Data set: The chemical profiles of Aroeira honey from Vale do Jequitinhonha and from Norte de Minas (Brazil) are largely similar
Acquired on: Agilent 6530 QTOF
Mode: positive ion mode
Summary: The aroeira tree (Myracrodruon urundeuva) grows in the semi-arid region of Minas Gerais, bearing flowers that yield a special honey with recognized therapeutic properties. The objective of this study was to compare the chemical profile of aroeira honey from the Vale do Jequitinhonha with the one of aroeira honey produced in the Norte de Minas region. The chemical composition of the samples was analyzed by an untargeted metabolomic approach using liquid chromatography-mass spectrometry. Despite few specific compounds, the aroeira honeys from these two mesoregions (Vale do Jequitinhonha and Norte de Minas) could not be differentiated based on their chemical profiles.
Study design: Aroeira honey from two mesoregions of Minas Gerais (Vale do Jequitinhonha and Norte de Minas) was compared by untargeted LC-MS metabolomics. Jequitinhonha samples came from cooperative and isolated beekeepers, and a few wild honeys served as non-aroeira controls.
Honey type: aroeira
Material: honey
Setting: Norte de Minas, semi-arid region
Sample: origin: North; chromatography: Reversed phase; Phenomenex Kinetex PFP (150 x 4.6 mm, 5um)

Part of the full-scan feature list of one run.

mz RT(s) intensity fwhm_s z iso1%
389.132 476 1.1e3 6 - -
371.168 477 3.5e3 4 1 30
149.059 477 2.9e3 6 - -
365.103 477 1.4e3 9 - -
391.207 477 1.2e3 13 - -
108.057 477 5.0e3 4 - -
349.138 477 4.6e3 10 1 32
107.049 477 4.2e3 4 - -
136.080 477 4.1e3 5 - -
234.044 477 3.8e3 4 - -
359.122 477 2.7e3 3 - -
501.158 477 2.5e3 4 - -
365.109 477 1.8e3 7 - -
138.097 477 1.4e3 4 - -
229.097 477 1.4e3 9 - -
349.140 478 5.4e3 9 1 28
240.061 478 4.2e3 5 - -
120.056 478 3.2e3 4 - -
119.048 478 2.8e3 3 - -
117.058 478 2.8e3 3 - -
218.079 478 2.2e3 4 - -
280.050 478 1.7e3 3 - -
331.132 478 1.3e3 4 - -
429.134 478 1.2e3 3 - -
324.158 478 1.1e3 4 - -
360.106 478 4.8e3 8 1 26
521.179 478 1.1e3 5 - -
305.149 479 4.1e3 4 1 24
185.107 479 1.7e3 5 - -
314.160 480 2.5e3 10 - -
133.101 480 1.3e3 3 - -
445.797 480 1.8e3 34 1 44
281.104 481 1.5e3 5 - -
289.090 481 1.3e3 14 - -
122.054 481 1.1e3 3 - -
296.149 482 2.5e3 13 - -
228.102 482 2.0e3 4 - -
351.084 482 1.6e3 7 - -
350.130 482 1.4e3 3 - -
140.985 482 1.4e3 13 - -
